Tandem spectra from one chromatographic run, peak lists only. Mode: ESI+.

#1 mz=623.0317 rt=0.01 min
269.9230 5
289.9312 8
290.9154 5
311.9356 4
329.9485 4
331.9440 11
333.9400 4
351.9511 8
353.9458 4
373.9554 4
393.9635 21
395.9589 4
413.9705 13
415.9667 14
455.9829 18
457.9787 6
475.9900 21
477.9860 35
478.9840 4
540.0046 92
541.0068 12
558.0150 30
623.0320 100

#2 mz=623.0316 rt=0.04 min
269.9226 4
287.9355 4
289.9308 6
290.9159 4
329.9482 4
331.9442 11
351.9512 7
353.9469 4
373.9557 4
393.9642 19
395.9597 4
413.9705 15
415.9663 12
455.9832 18
457.9791 5
475.9889 21
477.9854 35
540.0042 88
541.0065 9
558.0148 30
559.0184 4
623.0320 100

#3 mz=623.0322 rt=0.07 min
269.9235 4
287.9346 4
289.9311 7
291.9262 4
329.9488 4
331.9439 12
333.9401 5
351.9506 9
353.9468 5
373.9555 4
393.9634 23
413.9702 14
415.9663 13
455.9825 20
457.9793 6
475.9895 22
477.9852 36
478.9811 4
540.0035 93
541.0070 11
558.0150 32
623.0314 100

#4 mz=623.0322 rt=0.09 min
125.9649 4
269.9231 5
289.9309 7
290.9150 4
329.9495 4
331.9442 12
351.9514 9
353.9474 5
373.9563 4
393.9637 22
413.9707 14
415.9662 13
455.9824 18
457.9795 6
475.9897 21
477.9855 36
478.9843 4
540.0042 91
541.0054 10
558.0155 30
623.0318 100

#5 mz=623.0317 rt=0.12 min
269.9229 4
287.9353 4
289.9305 6
290.9160 5
311.9364 4
331.9435 11
351.9513 8
353.9475 5
373.9560 4
393.9633 23
395.9587 5
413.9706 14
415.9666 14
455.9821 18
457.9786 6
475.9901 19
477.9857 36
478.9847 4
540.0037 90
541.0071 10
558.0161 30
559.0190 4
623.0316 100

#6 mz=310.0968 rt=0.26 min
163.0766 2
182.0400 11
183.0433 1
188.0880 1
210.0368 26
210.0736 18
211.0404 3
211.0762 3
236.0570 2
238.0705 100
239.0739 12
240.0757 2
282.0627 49
283.0658 6
310.0959 49

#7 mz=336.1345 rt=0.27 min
98.0306 11
161.0406 13
163.0756 21
164.0822 15
172.0918 10
188.0857 15
190.1024 15
192.0860 13
200.0873 29
202.1002 14
216.0839 25
217.0888 13
218.1004 23
228.0838 13
230.1031 12
234.0972 92
244.0777 10
246.0994 23
248.1126 12
256.2510 13
260.1127 10
262.0919 100
263.0969 15
264.1046 11
268.0833 14
302.1305 11
320.1399 54
336.1337 57

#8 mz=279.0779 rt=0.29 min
65.0044 2
68.0153 1
80.0174 1
92.0191 26
93.0253 3
95.0303 4
107.0318 2
108.0161 63
109.0198 3
110.0321 3
122.0449 9
123.0523 4
124.0606 100
125.0458 3
125.0631 6
155.9885 50
156.9912 3
157.9857 2
186.0132 32
187.0160 2
188.0100 1
196.0676 1
204.0253 58
205.0278 4
206.0223 2
213.0958 22
214.0987 2
279.0779 13

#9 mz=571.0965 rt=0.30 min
108.0159 1
146.0453 1
155.9884 10
207.9979 1
226.0092 3
271.0163 1
279.0786 3
285.0074 5
287.0053 2
293.0009 17
294.0038 2
294.1720 3
294.9962 1
296.0800 2
301.0610 100
302.0634 15
303.0583 5
311.0132 1

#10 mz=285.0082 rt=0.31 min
65.0042 4
68.0150 1
80.0176 2
92.0190 51
93.0225 2
96.0143 1
108.0161 100
109.0195 6
110.0320 6
129.9908 12
131.9880 3
155.9885 77
156.9916 4
157.9853 2
219.0255 1

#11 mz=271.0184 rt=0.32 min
65.0044 7
68.0151 2
80.0181 3
92.0190 49
93.0221 3
96.0147 1
108.0163 100
109.0194 6
110.0318 7
116.0002 17
155.9882 70
156.9912 4
157.9839 2
177.9534 2
271.0176 2

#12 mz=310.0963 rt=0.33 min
92.0193 12
93.0250 2
108.0161 34
109.0191 2
110.0316 2
127.0238 4
141.0289 4
154.0382 10
155.0457 7
155.9887 36
156.0540 100
156.9915 3
157.0257 2
157.0567 7
173.0373 9
182.0395 7
210.0369 20
210.0730 12
211.0403 3
211.0769 2
218.0053 9
230.0632 5
238.0705 75
239.0735 10
245.0878 11
282.0632 39
283.0661 6
310.0958 35

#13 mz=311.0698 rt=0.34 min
92.0189 15
93.0249 2
108.0161 39
109.0194 2
110.0320 2
127.0242 3
141.0289 5
154.0382 10
155.0457 7
155.9885 37
156.0539 100
156.9914 2
157.0254 2
157.0567 6
157.9847 1
173.0373 9
182.0399 3
210.0371 8
210.0737 5
218.0056 9
230.0632 4
238.0704 27
239.0740 5
245.0880 11
246.0913 1
282.0633 13
283.0663 3
311.0695 17

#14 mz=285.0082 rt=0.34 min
65.0038 4
68.0151 1
78.9859 1
80.0171 2
92.0190 48
93.0219 3
108.0162 100
109.0196 4
110.0316 5
129.9909 10
131.9883 3
155.9886 67
156.9916 3
157.9851 3
184.0549 2
219.0264 1
239.0721 1

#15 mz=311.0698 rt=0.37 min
92.0191 13
93.0248 1
99.0254 1
108.0161 37
109.0193 2
127.0241 3
141.0288 4
154.0382 9
155.0456 6
155.9886 35
156.0540 100
156.9913 2
157.0249 2
157.0569 6
173.0372 8
182.0397 4
210.0373 10
210.0734 7
211.0403 1
218.0059 8
230.0635 4
236.0182 1
238.0705 34
239.0736 6
245.0879 10
282.0629 16
283.0673 3
311.0695 16

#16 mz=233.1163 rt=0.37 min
91.0237 39
103.0260 6
105.0411 24
115.0261 19
117.0429 31
128.0359 6
129.0442 21
141.0454 11
142.0546 5
153.0466 6
155.0624 24
178.0565 26
179.0643 9
189.0509 5
190.0571 14
191.0658 78
192.0712 19
202.0593 12
203.0668 76
204.0736 71
205.0827 52
206.0872 7
216.0745 10
217.0832 34
218.0915 100
219.0943 14
231.1000 8
233.1163 64

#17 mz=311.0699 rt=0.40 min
92.0187 2
108.0163 5
154.0370 1
155.9888 7
156.0536 19
157.0574 1
173.0383 1
182.0395 12
183.0430 2
210.0372 30
210.0730 20
211.0400 5
211.0784 3
212.0522 5
212.0885 2
218.0041 1
236.0544 1
238.0701 100
239.0740 16
240.0841 9
241.0888 1
245.0856 1
254.0686 1
256.0459 1
282.0631 48
283.0669 10
284.0769 7
285.0830 2

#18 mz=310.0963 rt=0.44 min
156.0537 3
182.0398 9
183.0451 2
210.0367 26
210.0734 19
211.0412 4
211.0777 3
212.0527 3
236.0547 2
238.0703 100
239.0733 16
240.0840 5
282.0630 49
283.0677 8
284.0762 5
310.0961 48

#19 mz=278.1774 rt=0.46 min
84.0496 8
91.0239 56
105.0415 63
115.0271 13
117.0429 71
118.0470 7
129.0441 22
141.0462 11
153.0464 6
155.0628 44
156.0667 5
178.0573 30
179.0646 43
180.0694 7
190.0587 6
191.0661 100
192.0714 26
193.0808 16
203.0674 28
204.0737 37
205.0820 60
206.0872 7
217.0842 10
218.0912 72
219.0952 12
233.1158 74
234.1195 14
278.1772 36

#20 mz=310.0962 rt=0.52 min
84.9278 1
156.0553 2
182.0396 10
183.0440 2
195.0515 1
210.0378 26
210.0735 21
211.0413 3
211.0772 1
212.0469 1
236.0560 1
238.0705 100
239.0729 15
240.0760 2
248.8863 1
254.0311 1
278.9245 1
282.0631 55
283.0653 7
284.0748 1
310.0956 40

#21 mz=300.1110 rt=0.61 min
184.0919 7
185.0953 1
212.0895 14
213.0928 2
268.0831 100
269.0865 13
270.0908 2
286.0947 7
287.0987 1

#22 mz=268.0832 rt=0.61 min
136.0387 2
184.0921 68
185.0957 13
186.0955 2
212.0894 69
213.0919 9
268.0837 100

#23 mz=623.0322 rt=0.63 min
269.9231 4
289.9304 5
322.0938 15
331.9439 10
351.9505 7
353.9460 5
393.9627 17
413.9709 13
415.9660 11
455.9825 17
457.9778 5
475.9890 18
477.9847 33
540.0036 84
541.0054 10
558.0140 29
623.0314 100

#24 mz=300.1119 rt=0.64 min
184.0926 5
185.0961 1
212.0892 10
213.0925 3
240.0882 1
268.0829 100
269.0869 15
270.0900 2
286.0944 5
287.0976 1

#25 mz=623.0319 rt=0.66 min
289.9321 5
291.9269 4
322.0945 9
331.9448 10
351.9512 8
373.9549 4
393.9632 19
413.9710 12
415.9659 11
455.9824 14
457.9792 5
475.9895 19
477.9856 32
478.9816 4
540.0040 84
541.0045 10
558.0151 29
623.0317 100

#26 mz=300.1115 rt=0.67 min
184.0912 6
212.0889 14
213.0899 2
240.0843 1
268.0830 100
269.0866 14
286.0935 6
287.0977 2

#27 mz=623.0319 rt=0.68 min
269.9232 4
289.9311 6
290.9149 4
309.9406 4
329.9490 4
331.9442 11
351.9530 8
353.9472 4
373.9557 4
393.9641 21
395.9600 4
413.9712 14
415.9666 12
455.9823 17
457.9783 6
475.9904 19
477.9859 34
540.0042 91
541.0070 10
558.0161 30
623.0321 100

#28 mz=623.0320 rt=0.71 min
125.9657 3
269.9240 4
287.9348 4
289.9303 6
290.9152 4
291.9274 3
331.9448 11
333.9403 3
351.9520 8
353.9464 4
373.9568 4
393.9640 21
395.9602 4
413.9711 13
415.9670 12
455.9830 17
457.9803 6
475.9899 19
477.9851 34
478.9852 4
540.0042 85
541.0062 9
558.0150 28
623.0314 100

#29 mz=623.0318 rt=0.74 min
269.9242 4
287.9359 4
289.9306 6
291.9265 4
331.9437 10
351.9514 8
353.9456 4
393.9634 19
395.9596 4
413.9706 13
415.9674 12
455.9826 19
457.9788 5
475.9891 19
477.9850 34
540.0042 85
541.0061 10
558.0155 27
623.0315 100

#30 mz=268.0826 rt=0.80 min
156.0591 2
168.0589 1
184.0920 61
185.0953 9
186.0985 1
196.0939 2
212.0893 51
213.0924 6
214.0968 1
240.0864 2
268.0829 100

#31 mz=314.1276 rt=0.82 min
184.0919 5
212.0893 11
213.0928 2
240.0862 1
268.0831 100
269.0864 16
270.0893 2
286.0947 6

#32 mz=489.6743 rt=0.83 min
268.0834 8
269.0861 2
305.0707 2
314.0755 10
319.0869 7
328.0916 29
329.0940 3
333.1028 30
334.1047 4
342.1076 100
343.1109 10
344.1056 3
354.1170 1
388.0993 2
489.6733 13

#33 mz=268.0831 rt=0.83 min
156.0582 3
184.0921 72
185.0954 9
186.1002 1
196.0929 2
212.0893 62
213.0924 7
214.0983 1
240.0862 2
268.0831 100

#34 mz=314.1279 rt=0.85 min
184.0921 4
212.0892 10
213.0927 2
268.0830 100
269.0865 16
270.0891 2
286.0947 6

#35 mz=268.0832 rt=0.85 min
156.0581 2
168.0590 1
169.0667 1
182.0758 1
184.0921 69
185.0956 8
196.0927 2
197.0979 1
212.0890 56
213.0922 6
214.0971 1
240.0865 2
268.0828 100

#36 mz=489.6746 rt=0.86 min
268.0838 9
269.0850 1
305.0697 2
314.0748 11
319.0855 6
328.0909 28
329.0927 3
333.1019 30
334.1051 3
342.1075 100
343.1097 12
344.1049 2
354.1178 2
388.0992 3
390.0951 1
487.0538 1
489.6743 13

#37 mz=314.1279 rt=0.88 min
184.0921 4
212.0894 11
213.0927 2
240.0866 1
268.0830 100
269.0865 16
270.0891 2
286.0949 6

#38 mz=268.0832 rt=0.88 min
156.0582 2
168.0593 1
184.0919 67
185.0953 10
186.0997 1
196.0930 3
212.0891 51
213.0923 8
240.0872 2
268.0830 100

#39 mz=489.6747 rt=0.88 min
268.0828 8
269.0876 2
305.0680 2
314.0757 11
315.0787 1
319.0867 6
320.0924 1
328.0916 31
329.0939 3
333.1024 31
333.2832 1
334.1028 2
342.1078 100
343.1096 10
344.1070 3
354.1208 2
388.1006 3
390.0930 1
487.0531 1
489.6742 13

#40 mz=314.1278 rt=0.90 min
184.0920 5
212.0893 12
213.0930 2
268.0833 100
269.0868 15
270.0894 1
286.0949 7

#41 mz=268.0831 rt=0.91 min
130.9769 1
156.0573 4
168.0604 1
182.0740 1
183.0844 1
184.0919 71
185.0947 10
196.0923 3
212.0896 56
213.0917 7
240.0863 2
268.0828 100

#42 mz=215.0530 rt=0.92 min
90.8725 67
131.9031 100
132.9100 31
133.9035 52
149.9167 85
151.9156 54
162.0708 56
172.0914 22
184.0929 74
190.0689 63
200.0916 22
212.0905 92

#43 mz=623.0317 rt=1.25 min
125.9654 4
269.9233 4
289.9305 6
290.9155 5
291.9265 4
329.9475 4
331.9442 12
333.9399 4
351.9508 10
353.9469 5
393.9635 22
413.9701 15
415.9663 13
455.9824 20
457.9796 6
475.9893 22
477.9854 37
478.9840 4
540.0040 94
541.0060 10
558.0148 32
623.0316 100

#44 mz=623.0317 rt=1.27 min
125.9652 4
269.9235 4
287.9343 4
289.9306 6
290.9159 4
291.9254 4
329.9483 4
331.9445 12
351.9513 9
353.9464 4
373.9559 4
393.9640 21
395.9599 4
413.9715 14
415.9665 13
455.9817 19
457.9779 6
475.9897 22
477.9855 36
478.9821 4
540.0038 95
541.0062 10
558.0146 29
559.0176 4
623.0320 100

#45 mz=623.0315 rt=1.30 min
287.9357 4
289.9302 7
290.9152 4
331.9441 11
351.9520 8
353.9475 4
373.9555 4
393.9633 20
413.9704 13
415.9659 12
455.9829 18
457.9786 5
475.9891 21
477.9852 32
540.0038 86
541.0072 11
558.0151 30
623.0319 100

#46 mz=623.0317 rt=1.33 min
269.9227 4
287.9351 4
289.9317 6
290.9151 4
291.9260 4
329.9467 4
331.9434 11
333.9395 4
351.9512 8
353.9468 4
373.9560 4
393.9631 21
413.9701 13
415.9662 13
455.9821 17
457.9791 5
475.9897 22
477.9856 36
478.9861 4
540.0040 89
541.0065 10
558.0148 29
623.0321 100

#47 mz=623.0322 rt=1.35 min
269.9234 5
287.9349 4
289.9310 7
290.9161 5
291.9269 4
329.9475 4
331.9442 12
333.9389 4
351.9507 10
353.9458 5
373.9567 4
393.9633 22
395.9602 5
413.9707 13
415.9667 13
455.9833 18
457.9785 6
475.9895 20
477.9848 36
540.0042 91
541.0069 11
558.0151 29
623.0316 100

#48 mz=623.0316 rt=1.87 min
269.9238 4
287.9369 4
289.9319 6
290.9152 4
291.9275 4
331.9445 10
333.9409 4
351.9511 7
353.9474 4
373.9562 4
393.9641 20
395.9618 4
413.9708 14
415.9662 13
455.9837 17
457.9789 5
475.9897 20
477.9857 34
478.9836 4
540.0043 89
541.0075 9
558.0149 31
623.0317 100

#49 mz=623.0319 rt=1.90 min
269.9235 5
289.9312 7
290.9154 4
291.9264 4
329.9488 4
331.9434 11
333.9411 4
351.9517 8
353.9470 4
373.9574 4
393.9636 21
395.9598 4
413.9703 13
415.9662 12
455.9825 19
457.9793 6
475.9901 20
477.9857 35
540.0040 88
541.0062 10
558.0150 28
623.0319 100

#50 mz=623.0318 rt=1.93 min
269.9242 4
289.9312 6
290.9159 4
291.9267 4
331.9445 11
351.9508 9
353.9472 4
373.9563 4
393.9636 21
395.9594 4
413.9706 13
415.9661 11
455.9831 18
457.9785 5
475.9896 20
477.9853 34
478.9832 4
540.0038 90
541.0072 10
558.0156 29
623.0320 100

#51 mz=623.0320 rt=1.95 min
125.9651 4
269.9232 4
289.9311 6
290.9150 4
291.9260 4
311.9359 4
329.9483 4
331.9436 11
351.9512 9
353.9470 4
373.9564 4
393.9636 21
395.9605 4
413.9703 13
415.9657 13
455.9833 19
457.9793 5
475.9899 20
477.9860 35
540.0042 88
541.0056 10
558.0163 28
623.0318 100

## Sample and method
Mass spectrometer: impact HD
Sample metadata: run type: pooled QC
Dataset: Moorena bouillonii extracts
Accession: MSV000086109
